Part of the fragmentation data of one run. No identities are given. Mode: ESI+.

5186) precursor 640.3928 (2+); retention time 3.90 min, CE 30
216.1229 (999), 640.3922 (864), 533.3328 (586), 391.7437 (350), 533.8344 (347), 432.7827 (326), 298.2013 (293), 202.1072 (286), 982.5835 (260), 284.6832 (258), 485.2855 (199), 325.7224 (199), 285.1825 (190), 184.0732 (170), 426.2729 (162), 699.4068 (141), 284.1856 (140), 392.2445 (124), 983.5878 (118), 166.1588 (117), 499.2990 (117), 433.2841 (115), 768.4630 (93), 217.1258 (75), 159.0650 (74), 567.3653 (63), 291.1934 (59), 367.2607 (58), 426.7730 (57), 1025.6284 (56), 326.2233 (52), 245.1499 (49), 184.1325 (47), 242.1393 (46), 700.4103 (40), 176.0919 (38)

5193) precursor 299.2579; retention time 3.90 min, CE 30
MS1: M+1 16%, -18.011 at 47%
299.2597 (999), 57.0699 (449), 95.0854 (420), 86.0399 (367), 189.2414 (365)

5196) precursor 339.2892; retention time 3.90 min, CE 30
121.1016 (999), 123.1171 (940), 95.0856 (877), 97.1011 (724), 151.1487 (720), 109.1021 (681)

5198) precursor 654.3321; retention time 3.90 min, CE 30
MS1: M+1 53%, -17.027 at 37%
581.2449 (999), 184.0733 (481), 637.3142 (415), 525.1844 (403), 434.4302 (211), 636.9402 (195), 88.1116 (192), 236.8347 (192), 427.9862 (189), 272.1292 (187)

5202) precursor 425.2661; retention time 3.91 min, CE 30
299.2582 (999), 76.5843 (215), 68.5588 (205), 135.6736 (188), 57.0700 (180), 50.6407 (174), 94.0138 (159)

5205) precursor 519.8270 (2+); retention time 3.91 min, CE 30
284.6830 (999), 216.1240 (998), 258.1697 (906), 123.1168 (868), 412.7666 (788), 413.2671 (761), 391.7461 (703), 342.7689 (631), 149.6382 (602), 114.5898 (575)

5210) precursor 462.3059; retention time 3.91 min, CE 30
88.1121 (999), 437.2300 (441), 359.3429 (406), 412.7062 (393), 74.0049 (335)

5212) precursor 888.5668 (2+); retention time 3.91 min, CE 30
184.0731 (999), 888.5691 (491), 216.1226 (162), 184.1693 (154), 185.0770 (79), 166.1590 (63), 782.0093 (60), 738.4758 (54), 202.1075 (53), 781.5083 (49), 285.1837 (45), 1593.9797 (45), 385.2725 (44), 184.0521 (42), 639.9223 (41), 1309.8157 (38), 298.2028 (37), 1592.9645 (31), 839.0349 (27), 1478.9370 (27), 1195.7803 (26), 1743.0525 (25), 568.3672 (24), 485.2923 (24), 302.1976 (23), 812.4929 (22), 933.2906 (21), 696.9352 (21), 1594.9222 (21), 246.1350 (21), 235.2618 (21), 600.5676 (20), 499.3029 (20), 405.0085 (20), 151.0999 (18), 159.0647 (17)

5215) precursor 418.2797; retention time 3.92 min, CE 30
88.1120 (999), 59.0601 (641), 99.0439 (521), 379.2550 (463), 117.0704 (431), 334.0034 (428), 352.2222 (428), 74.9104 (404)

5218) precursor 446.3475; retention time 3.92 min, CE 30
88.1118 (999), 313.3036 (752), 64.9766 (448), 184.0715 (443), 312.2991 (436), 59.0605 (420), 115.0752 (419), 329.0854 (391), 96.0914 (359), 97.9428 (351)

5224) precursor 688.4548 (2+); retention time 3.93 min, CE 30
184.0731 (999), 688.4561 (107), 185.0769 (25), 508.6701 (13)

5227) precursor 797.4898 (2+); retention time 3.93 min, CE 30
184.0733 (999), 797.4902 (304), 216.1225 (166), 246.1333 (125), 284.6844 (100), 328.2127 (92), 391.7440 (90), 202.1072 (84), 285.1817 (77), 185.0753 (70), 298.2007 (67), 485.2851 (64), 166.1581 (57), 1265.7612 (57), 284.1856 (48), 533.3353 (46), 689.9183 (42), 247.1380 (42), 406.7482 (39), 239.2418 (35), 548.3373 (34), 245.1467 (33), 217.1265 (32)

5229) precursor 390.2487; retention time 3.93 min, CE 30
149.0230 (999), 88.1118 (789), 184.0728 (737), 101.9848 (367)

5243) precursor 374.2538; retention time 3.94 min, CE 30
88.1122 (999), 200.8046 (369), 118.0364 (354), 92.1115 (330)

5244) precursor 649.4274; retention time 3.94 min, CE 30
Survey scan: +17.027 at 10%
184.0732 (999), 649.4277 (202), 185.0764 (129), 102.0913 (100), 184.1704 (59), 202.1068 (51), 123.1165 (39), 84.0805 (26), 166.1598 (26), 157.0777 (22), 147.1350 (22)

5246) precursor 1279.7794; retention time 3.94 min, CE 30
1279.7677 (999), 195.9993 (470)

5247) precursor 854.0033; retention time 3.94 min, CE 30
184.0731 (999), 216.1227 (304), 123.1165 (172), 202.1074 (96), 185.0770 (79), 285.1809 (77), 298.2027 (68), 853.9966 (52), 499.2990 (48), 166.1588 (46), 159.0654 (41), 746.9477 (36), 346.1500 (34), 646.8961 (33), 485.2872 (32), 284.1872 (31), 284.6839 (29), 747.4510 (28), 463.7642 (27), 367.2616 (24), 242.1394 (24), 217.1277 (23), 629.3334 (23), 356.7051 (22), 245.1505 (21), 533.3331 (21), 605.3474 (20), 429.2242 (20), 581.3751 (20), 324.2181 (19), 125.0002 (19), 360.1648 (17), 391.7416 (16), 768.4708 (16), 795.4420 (16), 574.3746 (14)

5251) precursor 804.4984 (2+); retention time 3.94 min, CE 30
184.0731 (999), 216.1231 (570), 804.4938 (497), 298.2024 (191), 555.3442 (155), 1310.8032 (125), 1309.8019 (120), 499.3024 (114), 696.9410 (108), 306.6968 (103), 202.1081 (102), 596.8900 (99), 1026.6171 (89), 697.4400 (88), 596.3876 (85), 166.1592 (79), 260.1490 (78), 414.2579 (77), 285.1828 (75), 413.7555 (75), 555.8491 (71), 543.3313 (66), 1027.6290 (60), 743.4324 (60), 432.7788 (57), 697.9476 (56), 185.0775 (55), 217.1268 (52), 529.3083 (51), 556.3435 (49), 581.3853 (46), 621.4112 (46), 589.8750 (44), 367.2576 (41), 485.2892 (39), 284.1828 (37)

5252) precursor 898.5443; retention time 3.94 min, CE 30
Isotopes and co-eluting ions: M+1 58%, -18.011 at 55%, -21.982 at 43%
184.0732 (999), 715.4575 (40), 898.5447 (30), 125.0000 (25), 123.0811 (19)

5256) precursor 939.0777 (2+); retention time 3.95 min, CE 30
939.0786 (999), 216.1232 (410), 184.1697 (254), 184.0730 (217), 202.1080 (177), 166.1594 (175), 285.1817 (122), 298.2020 (115), 832.0240 (92), 284.1873 (87), 1579.9580 (81), 889.0416 (76), 690.4246 (73), 689.9285 (69), 617.9047 (67), 185.0773 (62), 1578.9515 (61), 367.2594 (61), 759.4988 (61), 360.1631 (60), 888.5417 (59), 499.3029 (59), 1693.0145 (58), 302.1975 (58), 1295.7820 (57), 731.4564 (56), 529.3091 (54), 385.2664 (51), 485.2863 (48), 346.1510 (47), 488.1638 (45), 788.4788 (44), 683.8431 (44), 245.1483 (44), 185.1740 (43), 402.0500 (42)

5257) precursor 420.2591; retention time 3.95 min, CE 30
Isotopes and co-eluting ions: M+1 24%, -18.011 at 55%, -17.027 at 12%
184.0726 (999), 97.0645 (887), 348.0861 (715), 388.3588 (663)

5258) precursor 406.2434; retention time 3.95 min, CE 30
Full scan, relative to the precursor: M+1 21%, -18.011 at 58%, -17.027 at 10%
88.1119 (999), 71.7628 (661), 84.7531 (650), 60.0809 (575), 66.5394 (529)

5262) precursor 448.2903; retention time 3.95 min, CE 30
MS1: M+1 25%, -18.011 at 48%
88.1121 (999), 97.0648 (525), 226.7674 (308), 387.4614 (298), 156.9719 (289), 74.0967 (281), 106.1160 (274)

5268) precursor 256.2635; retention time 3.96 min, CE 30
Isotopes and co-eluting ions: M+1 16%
256.2633 (999), 111.0438 (114), 121.3924 (69), 116.8093 (67), 75.5707 (65)

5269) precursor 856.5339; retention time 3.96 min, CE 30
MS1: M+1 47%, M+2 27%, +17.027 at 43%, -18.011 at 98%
184.0732 (999), 673.4526 (30), 185.0765 (20), 104.1069 (20), 102.0915 (19), 124.9997 (14), 327.1841 (11), 838.5528 (11), 797.4562 (11), 830.8603 (11)

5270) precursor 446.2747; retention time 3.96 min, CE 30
88.1122 (999), 312.2971 (388), 113.0600 (337), 59.0604 (323), 90.0831 (300), 69.0930 (299), 73.0980 (284), 101.0604 (276)

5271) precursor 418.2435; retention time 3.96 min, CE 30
88.1120 (999), 74.0962 (437), 123.0802 (395), 225.1990 (393), 56.0402 (356)

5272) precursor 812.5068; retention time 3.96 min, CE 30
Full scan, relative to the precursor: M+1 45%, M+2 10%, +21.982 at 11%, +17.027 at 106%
184.0731 (999), 812.5118 (38), 86.0964 (26), 104.1071 (21), 208.8727 (18), 540.1348 (17), 185.0771 (17), 228.2146 (15)

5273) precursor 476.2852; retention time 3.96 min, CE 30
102.0911 (999), 88.1119 (552), 123.1167 (457), 334.7263 (371), 202.1092 (354), 123.0804 (320), 319.1121 (298), 108.0391 (261), 436.0565 (260), 59.0604 (259)

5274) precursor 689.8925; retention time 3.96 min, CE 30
184.0731 (999), 185.0770 (54), 86.0966 (38), 184.0517 (38), 123.1170 (33), 144.1026 (33), 485.2862 (25), 391.7460 (23), 598.3054 (19), 190.8719 (18), 215.1019 (18), 285.1833 (17), 422.6995 (17), 198.1849 (17), 82.9426 (16)

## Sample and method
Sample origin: Caenorhabditis elegans
Acquired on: Thermo Orbitrap ID-X Tribrid
Genotype: osm-8(dr170) mutant
Material: whole worms (day 1 adults)
Medium: NGM plates with OP50, 51 mM NaCl
Method: positive mode lipidomics, C18
Time: day 1 adult
Run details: sample source: C.Elegans tissue
Title: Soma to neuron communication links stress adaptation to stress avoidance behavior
